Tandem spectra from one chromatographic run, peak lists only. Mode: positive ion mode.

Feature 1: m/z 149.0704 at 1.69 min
mass | Rel. Int.
:-: | :-:
84.0294 | 36
106.0331 | 36
122.0182 | 41
131.0887 | 29
132.0028 | 100
133.9691 | 48
140.9494 | 80
146.0315 | 48

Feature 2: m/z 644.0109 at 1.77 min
mass | Rel. Int.
:-: | :-:
372.1056 | 9
393.0335 | 15
430.2010 | 8
486.7109 | 8
502.9547 | 12
518.9222 | 8
527.9620 | 9
565.3701 | 11
622.0405 | 8
644.0092 | 100

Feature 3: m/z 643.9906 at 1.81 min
mass | Rel. Int.
:-: | :-:
355.9533 | 26
413.8958 | 30
430.0167 | 27
500.2906 | 26
511.4059 | 31
539.2728 | 31
539.5626 | 26
565.4261 | 31
574.6814 | 27
641.0035 | 100

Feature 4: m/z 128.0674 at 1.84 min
mass | Rel. Int.
:-: | :-:
88.9535 | 25
101.0723 | 35
103.9883 | 32
118.0093 | 61
120.0255 | 22
128.0709 | 100

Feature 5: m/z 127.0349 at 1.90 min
mass | Rel. Int.
:-: | :-:
80.9938 | 4
84.9432 | 6
84.9604 | 19
88.9908 | 3
102.9720 | 4
108.0475 | 6
108.9122 | 5
127.0380 | 100

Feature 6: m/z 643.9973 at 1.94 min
mass | Rel. Int.
:-: | :-:
196.9875 | 59
203.9316 | 61
270.0680 | 67
399.0677 | 66
428.9601 | 70
525.8977 | 67
594.4804 | 56
602.0063 | 100
621.9964 | 66
640.9920 | 61

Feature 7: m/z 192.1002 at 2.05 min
mass | Rel. Int.
:-: | :-:
81.0660 | 7
107.9610 | 6
112.9883 | 5
132.9698 | 7
135.0462 | 19
149.0833 | 7
150.0586 | 8
150.0913 | 6
151.0473 | 8
192.1020 | 100

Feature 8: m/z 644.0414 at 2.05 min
mass | Rel. Int.
:-: | :-:
283.0015 | 78
379.8678 | 69
423.2400 | 62
436.8571 | 64
455.4767 | 78
496.0116 | 64
514.9269 | 62
540.2492 | 100
592.4034 | 71
623.9618 | 76

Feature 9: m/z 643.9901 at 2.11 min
mass | Rel. Int.
:-: | :-:
248.0401 | 63
270.9711 | 65
320.9488 | 65
338.2163 | 78
392.4272 | 63
455.9373 | 90
539.4799 | 67
549.1846 | 69
584.2995 | 100
627.5809 | 65

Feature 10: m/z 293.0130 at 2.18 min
mass | Rel. Int.
:-: | :-:
102.0542 | 8
110.0749 | 9
145.1041 | 10
190.1157 | 8
196.9998 | 9
208.0703 | 8
211.0710 | 11
225.0741 | 8
254.9986 | 8
293.0102 | 100

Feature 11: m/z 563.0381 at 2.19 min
mass | Rel. Int.
:-: | :-:
291.1008 | 8
292.1998 | 8
293.0150 | 100
294.0192 | 35
295.0125 | 16
315.9601 | 8
326.9969 | 8
345.0064 | 8
355.0077 | 10
558.4736 | 12

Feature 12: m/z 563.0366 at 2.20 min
mass | Rel. Int.
:-: | :-:
271.0320 | 9
293.0139 | 100
294.0169 | 17
295.0201 | 11
296.0196 | 8
311.0310 | 8
363.0079 | 8
372.9957 | 6
465.5140 | 5
560.4314 | 6

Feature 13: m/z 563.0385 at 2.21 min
mass | Rel. Int.
:-: | :-:
212.9297 | 5
271.0380 | 9
292.9533 | 12
293.0134 | 100
295.0227 | 6
311.0286 | 6
332.1433 | 5
344.9988 | 11
386.0085 | 5
505.7031 | 6

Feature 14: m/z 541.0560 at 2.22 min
mass | Rel. Int.
:-: | :-:
156.0081 | 45
271.0323 | 100
272.0300 | 11
273.0247 | 13
281.1079 | 12
332.9865 | 7
344.9995 | 8
386.4463 | 7
497.4930 | 7
505.1061 | 8

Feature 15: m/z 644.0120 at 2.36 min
mass | Rel. Int.
:-: | :-:
182.9333 | 11
387.9793 | 10
450.9687 | 8
556.6725 | 8
578.0881 | 8
594.9174 | 9
602.0449 | 12
622.0333 | 9
640.9964 | 10
644.0112 | 100

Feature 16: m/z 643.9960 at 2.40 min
mass | Rel. Int.
:-: | :-:
103.9526 | 100
250.1858 | 82
351.8615 | 53
436.1537 | 89
446.4767 | 56
477.9880 | 49
493.0443 | 56
529.0290 | 55
568.0240 | 84
641.0185 | 78

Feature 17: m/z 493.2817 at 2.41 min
mass | Rel. Int.
:-: | :-:
155.1167 | 9
177.0350 | 6
198.1592 | 6
265.0852 | 7
354.8797 | 7
360.4425 | 9
370.9890 | 6
434.0005 | 9
464.2616 | 11
493.2786 | 100

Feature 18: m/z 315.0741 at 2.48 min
mass | Rel. Int.
:-: | :-:
97.0647 | 9
149.0592 | 100
150.0605 | 9
151.0641 | 10
177.0527 | 26
179.0056 | 10
184.0032 | 8
216.8767 | 9
273.0446 | 10
277.9093 | 11

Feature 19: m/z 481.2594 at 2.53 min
mass | Rel. Int.
:-: | :-:
136.0827 | 17
229.9376 | 14
240.0726 | 9
261.0301 | 12
289.7744 | 11
335.1247 | 11
347.9029 | 10
371.0296 | 9
380.1196 | 11
481.2600 | 100

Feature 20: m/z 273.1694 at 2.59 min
mass | Rel. Int.
:-: | :-:
115.0917 | 8
143.0898 | 11
210.9889 | 8
231.9273 | 7
232.0091 | 10
241.0757 | 21
250.9404 | 14
267.9293 | 9
271.1957 | 7
273.1667 | 100

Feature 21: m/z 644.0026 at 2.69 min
mass | Rel. Int.
:-: | :-:
327.8151 | 6
386.4758 | 6
418.8476 | 7
490.1250 | 6
547.9691 | 6
549.3915 | 12
555.2174 | 8
582.7759 | 6
641.5037 | 11
644.0086 | 100

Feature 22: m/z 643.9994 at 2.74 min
mass | Rel. Int.
:-: | :-:
186.9617 | 7
276.3218 | 11
348.9167 | 8
373.9668 | 10
438.4985 | 9
478.1259 | 8
622.0266 | 17
641.0143 | 11
641.9357 | 8
644.0050 | 100

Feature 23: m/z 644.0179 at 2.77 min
mass | Rel. Int.
:-: | :-:
267.1522 | 7
333.1628 | 7
339.9094 | 6
453.2071 | 8
519.9019 | 8
546.0791 | 7
585.0232 | 6
602.0293 | 11
641.0051 | 19
644.0117 | 100

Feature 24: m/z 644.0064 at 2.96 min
mass | Rel. Int.
:-: | :-:
141.0760 | 11
286.0016 | 11
329.1496 | 12
361.2458 | 9
387.0723 | 10
549.1038 | 10
593.2713 | 10
602.0166 | 12
640.9938 | 17
644.0107 | 100

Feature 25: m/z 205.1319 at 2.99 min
mass | Rel. Int.
:-: | :-:
105.0335 | 9
142.0396 | 8
160.9992 | 8
165.1109 | 8
173.0675 | 8
177.0186 | 10
178.1232 | 12
181.0165 | 8
181.9940 | 7
205.1295 | 100

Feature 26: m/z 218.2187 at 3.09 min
mass | Rel. Int.
:-: | :-:
86.9865 | 35
105.0336 | 72
159.0221 | 33
177.9299 | 44
194.9863 | 38
195.0529 | 75
197.0130 | 42
200.0377 | 36
200.2047 | 100
204.0539 | 60

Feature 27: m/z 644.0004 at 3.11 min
mass | Rel. Int.
:-: | :-:
109.0476 | 8
113.0381 | 11
324.0446 | 10
328.9561 | 8
384.0864 | 9
392.9688 | 10
533.7097 | 10
560.1308 | 10
639.0927 | 10
644.0078 | 100

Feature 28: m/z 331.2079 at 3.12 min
mass | Rel. Int.
:-: | :-:
149.0598 | 49
171.1049 | 9
191.0257 | 9
241.0172 | 11
262.9775 | 10
277.8736 | 9
289.1065 | 9
299.9286 | 11
329.1997 | 15
331.2083 | 100

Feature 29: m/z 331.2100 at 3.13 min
mass | Rel. Int.
:-: | :-:
149.0598 | 14
164.9841 | 4
211.0430 | 4
237.1321 | 4
242.9815 | 3
255.0036 | 3
257.0591 | 6
303.1331 | 6
329.1953 | 6
331.2108 | 100

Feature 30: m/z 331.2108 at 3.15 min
mass | Rel. Int.
:-: | :-:
95.0844 | 3
149.0604 | 26
150.0639 | 4
172.9112 | 3
223.9526 | 3
257.0932 | 3
281.1368 | 3
289.9367 | 3
329.1877 | 12
331.2089 | 100

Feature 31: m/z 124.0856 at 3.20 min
mass | Rel. Int.
:-: | :-:
90.9489 | 6
113.9677 | 6
121.0162 | 9
124.0877 | 100

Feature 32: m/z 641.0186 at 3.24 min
mass | Rel. Int.
:-: | :-:
218.2607 | 47
338.9486 | 51
352.1642 | 53
382.3856 | 61
487.0829 | 46
488.9029 | 56
549.0875 | 46
569.6588 | 53
621.0660 | 47
622.0235 | 100

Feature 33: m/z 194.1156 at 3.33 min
mass | Rel. Int.
:-: | :-:
105.0238 | 9
135.0424 | 22
138.0396 | 11
152.9911 | 8
163.9050 | 6
168.8616 | 6
171.9463 | 7
173.0173 | 5
175.0962 | 8
194.1183 | 100

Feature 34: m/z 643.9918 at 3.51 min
mass | Rel. Int.
:-: | :-:
196.9044 | 92
243.2092 | 77
261.9215 | 92
339.2150 | 82
355.9796 | 77
528.6586 | 87
531.1629 | 100
551.3620 | 82
560.4999 | 77
602.0251 | 79

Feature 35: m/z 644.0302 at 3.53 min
mass | Rel. Int.
:-: | :-:
179.0124 | 53
220.7647 | 57
373.6802 | 51
414.8625 | 51
484.9557 | 57
491.9644 | 55
571.9924 | 53
583.0135 | 57
641.0215 | 100
641.3600 | 57

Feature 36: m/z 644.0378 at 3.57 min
mass | Rel. Int.
:-: | :-:
147.0840 | 87
188.0692 | 81
296.7202 | 78
348.8875 | 97
401.4895 | 87
427.9619 | 100
445.1010 | 89
507.8713 | 92
600.9307 | 87
641.3413 | 92

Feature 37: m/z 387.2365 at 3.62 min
mass | Rel. Int.
:-: | :-:
160.9682 | 8
177.1228 | 10
287.0276 | 13
287.1110 | 11
295.1599 | 11
353.2446 | 10
366.9260 | 12
371.2510 | 35
385.2843 | 10
387.2375 | 100

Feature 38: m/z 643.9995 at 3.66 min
mass | Rel. Int.
:-: | :-:
145.0619 | 76
263.9460 | 67
299.1369 | 81
365.7880 | 98
498.0672 | 69
555.2361 | 79
557.9912 | 69
595.9763 | 79
612.1666 | 67
622.0234 | 100

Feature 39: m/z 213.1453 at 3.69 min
mass | Rel. Int.
:-: | :-:
84.9559 | 10
99.9906 | 7
125.9884 | 15
137.0976 | 8
141.0022 | 7
150.8926 | 7
158.0204 | 8
162.0048 | 16
191.1179 | 8
213.1477 | 100

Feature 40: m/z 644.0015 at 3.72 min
mass | Rel. Int.
:-: | :-:
327.4012 | 79
373.9431 | 97
399.9076 | 87
454.0214 | 100
470.1087 | 84
493.7229 | 87
528.9494 | 89
608.9406 | 84
613.3013 | 82
636.9946 | 82

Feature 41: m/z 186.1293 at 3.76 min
mass | Rel. Int.
:-: | :-:
79.0226 | 17
123.9415 | 7
127.0876 | 7
128.1010 | 8
146.1112 | 9
147.0456 | 7
163.1166 | 100
173.0108 | 8
181.1259 | 46
186.1317 | 9

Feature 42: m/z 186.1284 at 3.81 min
mass | Rel. Int.
:-: | :-:
75.0276 | 16
82.0313 | 8
123.0971 | 8
126.0546 | 18
128.0240 | 8
145.1077 | 21
163.0093 | 8
163.1157 | 100
181.0061 | 10
181.1222 | 42

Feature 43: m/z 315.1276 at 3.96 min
mass | Rel. Int.
:-: | :-:
86.0963 | 8
105.0358 | 18
120.9794 | 8
149.0610 | 100
150.0655 | 18
174.0223 | 10
201.0119 | 8
206.9557 | 8
297.1250 | 10
313.1803 | 9

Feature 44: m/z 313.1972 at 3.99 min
mass | Rel. Int.
:-: | :-:
149.0590 | 100
162.0282 | 7
201.0083 | 7
240.1181 | 7
242.0733 | 8
255.2029 | 9
265.2622 | 9
276.0037 | 9
277.1130 | 7
313.1959 | 58

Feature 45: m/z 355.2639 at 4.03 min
mass | Rel. Int.
:-: | :-:
181.1218 | 11
187.1282 | 13
200.0193 | 11
201.1626 | 15
218.0358 | 12
249.1787 | 14
263.1969 | 11
329.9373 | 15
353.2273 | 11
355.2604 | 100

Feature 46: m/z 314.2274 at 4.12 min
mass | Rel. Int.
:-: | :-:
85.0297 | 23
136.0447 | 10
149.0004 | 11
149.0602 | 100
193.0780 | 10
196.9758 | 11
221.1147 | 11
230.1506 | 12
244.1410 | 12
247.0837 | 10

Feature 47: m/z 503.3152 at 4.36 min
mass | Rel. Int.
:-: | :-:
163.0018 | 8
219.0184 | 8
224.0161 | 12
267.0290 | 9
338.0882 | 15
374.8931 | 9
380.6541 | 9
415.0866 | 8
436.7403 | 9
503.3221 | 100

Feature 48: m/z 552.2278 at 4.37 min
mass | Rel. Int.
:-: | :-:
395.2299 | 24
413.2376 | 47
414.2426 | 52
431.2437 | 28
449.2542 | 14
493.1960 | 23
511.2056 | 15
529.2146 | 100
530.2222 | 31
534.2946 | 15

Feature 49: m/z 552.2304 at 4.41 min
mass | Rel. Int.
:-: | :-:
227.2558 | 8
231.0680 | 8
360.1418 | 8
388.3542 | 8
413.2399 | 27
431.2478 | 10
449.2509 | 8
511.2044 | 30
529.2111 | 100
530.2226 | 32

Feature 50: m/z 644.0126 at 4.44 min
mass | Rel. Int.
:-: | :-:
258.8707 | 8
339.1341 | 12
354.1410 | 9
406.9132 | 9
427.1650 | 9
464.5268 | 8
511.9682 | 9
601.6149 | 8
622.0183 | 10
644.0120 | 100

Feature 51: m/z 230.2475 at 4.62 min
mass | Rel. Int.
:-: | :-:
86.0969 | 7
98.9779 | 7
105.0309 | 7
187.0466 | 7
205.0263 | 8
211.1114 | 9
213.1026 | 7
213.2438 | 8
227.1271 | 13
230.2451 | 100

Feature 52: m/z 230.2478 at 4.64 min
mass | Rel. Int.
:-: | :-:
136.0906 | 6
138.9925 | 6
145.0592 | 9
175.1484 | 6
189.0470 | 12
201.0072 | 11
206.0707 | 9
212.2330 | 13
212.9943 | 7
230.2466 | 100

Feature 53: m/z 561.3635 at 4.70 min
mass | Rel. Int.
:-: | :-:
117.1156 | 10
136.9360 | 9
416.9722 | 8
428.9703 | 7
456.8254 | 7
507.8846 | 10
508.8527 | 9
542.0375 | 9
543.0025 | 9
561.3675 | 100

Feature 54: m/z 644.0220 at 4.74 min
mass | Rel. Int.
:-: | :-:
221.1078 | 6
334.7100 | 7
430.9418 | 7
431.0197 | 6
509.4460 | 11
551.0197 | 6
577.0118 | 7
619.0291 | 8
641.5849 | 7
644.0142 | 100

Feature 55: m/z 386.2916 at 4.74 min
mass | Rel. Int.
:-: | :-:
85.0247 | 12
123.1178 | 8
123.9957 | 12
163.1114 | 7
165.1622 | 16
183.1674 | 15
243.1069 | 12
319.1247 | 10
351.2143 | 9
386.2869 | 100

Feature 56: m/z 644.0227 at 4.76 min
mass | Rel. Int.
:-: | :-:
147.1181 | 73
156.9259 | 88
302.9323 | 75
337.2175 | 95
476.0398 | 78
499.9625 | 82
501.0262 | 75
506.6021 | 70
560.9662 | 100
566.0407 | 92

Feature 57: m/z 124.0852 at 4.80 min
mass | Rel. Int.
:-: | :-:
83.0646 | 8
99.9372 | 5
113.9638 | 6
124.0867 | 100

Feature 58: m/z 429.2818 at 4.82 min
mass | Rel. Int.
:-: | :-:
133.0471 | 10
150.9940 | 9
151.0724 | 10
191.0163 | 14
274.0386 | 14
359.8395 | 10
387.0294 | 11
397.0512 | 12
427.1095 | 12
429.2798 | 100

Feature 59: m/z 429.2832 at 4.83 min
mass | Rel. Int.
:-: | :-:
169.0364 | 12
239.8840 | 11
309.9736 | 11
346.3419 | 11
387.2312 | 14
388.2302 | 11
397.0140 | 11
412.9594 | 14
414.3139 | 18
429.2838 | 100

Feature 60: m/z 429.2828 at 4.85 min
mass | Rel. Int.
:-: | :-:
125.0008 | 12
157.1073 | 9
199.1508 | 10
202.9848 | 9
229.1990 | 9
284.0113 | 13
387.2339 | 10
395.2897 | 9
413.3127 | 12
429.2829 | 100

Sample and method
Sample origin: Homo sapiens
MS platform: impact
Method: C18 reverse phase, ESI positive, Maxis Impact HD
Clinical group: healthy
Time: day 6
Extract: ethanol-water (9:1)
Material: feces
Study: Malawi Legume Study
